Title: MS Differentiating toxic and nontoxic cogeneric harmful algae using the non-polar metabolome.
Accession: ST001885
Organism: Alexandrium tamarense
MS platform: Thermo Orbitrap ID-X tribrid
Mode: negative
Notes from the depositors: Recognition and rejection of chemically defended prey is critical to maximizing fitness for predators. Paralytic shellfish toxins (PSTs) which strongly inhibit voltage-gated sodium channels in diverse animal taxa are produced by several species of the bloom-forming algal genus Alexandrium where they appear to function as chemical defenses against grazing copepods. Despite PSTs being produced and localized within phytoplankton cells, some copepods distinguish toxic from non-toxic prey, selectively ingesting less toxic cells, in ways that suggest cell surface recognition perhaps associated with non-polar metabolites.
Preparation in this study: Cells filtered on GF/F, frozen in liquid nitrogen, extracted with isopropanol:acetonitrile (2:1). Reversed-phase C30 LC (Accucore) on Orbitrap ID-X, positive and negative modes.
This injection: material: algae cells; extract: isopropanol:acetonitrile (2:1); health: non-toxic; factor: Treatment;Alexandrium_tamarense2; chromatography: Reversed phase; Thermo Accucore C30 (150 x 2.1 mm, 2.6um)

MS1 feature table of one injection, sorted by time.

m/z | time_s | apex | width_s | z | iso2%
789.536 | 174 | 1.6e5 | 4 | - | -
1850.856 | 174 | 1.5e5 | 5 | - | -
941.632 | 174 | 1.5e5 | 7 | - | -
649.541 | 174 | 1.4e5 | 13 | - | -
565.519 | 174 | 1.4e5 | 4 | - | -
1037.239 | 174 | 1.2e5 | 2 | - | -
679.396 | 174 | 1.2e5 | 4 | - | -
465.396 | 174 | 4.0e5 | 9 | 1 | -
589.447 | 174 | 3.9e5 | 3 | - | -
539.469 | 174 | 3.2e5 | 3 | - | -
662.464 | 174 | 3.0e5 | 4 | 1 | -
680.474 | 174 | 2.8e5 | 4 | - | -
785.428 | 174 | 1.4e5 | 3 | - | -
535.438 | 174 | 1.4e5 | 4 | - | -
595.530 | 174 | 1.3e5 | 8 | - | -
552.473 | 174 | 1.2e5 | 7 | - | -
637.385 | 175 | 4.5e5 | 4 | 1 | -
950.601 | 175 | 3.4e5 | 3 | 1 | -
663.448 | 175 | 3.0e5 | 6 | 1 | -
669.437 | 175 | 2.9e5 | 3 | - | -
521.459 | 175 | 2.0e5 | 14 | 1 | -
481.427 | 175 | 1.5e5 | 5 | - | -
726.444 | 175 | 1.5e5 | 9 | - | -
667.552 | 175 | 1.4e5 | 4 | - | -
803.197 | 175 | 1.3e5 | 4 | - | -
667.479 | 175 | 1.1e5 | 11 | - | -
625.385 | 175 | 7.5e5 | 4 | 1 | -
1027.564 | 175 | 4.3e5 | 3 | 1 | -
787.467 | 175 | 3.6e5 | 4 | 1 | -
299.099 | 175 | 2.7e5 | 6 | - | -
1938.132 | 175 | 2.3e5 | 2 | 1 | 43
701.440 | 175 | 1.7e5 | 11 | - | -
611.525 | 175 | 1.7e5 | 6 | - | -
581.514 | 175 | 1.7e5 | 6 | - | -
1014.535 | 175 | 1.5e5 | 8 | - | -
927.533 | 175 | 1.4e5 | 3 | 1 | -
679.552 | 175 | 1.3e5 | 4 | - | -
730.451 | 175 | 1.2e5 | 2 | - | -
710.503 | 176 | 1.5e5 | 3 | - | -
655.413 | 177 | 5.5e5 | 4 | 1 | -
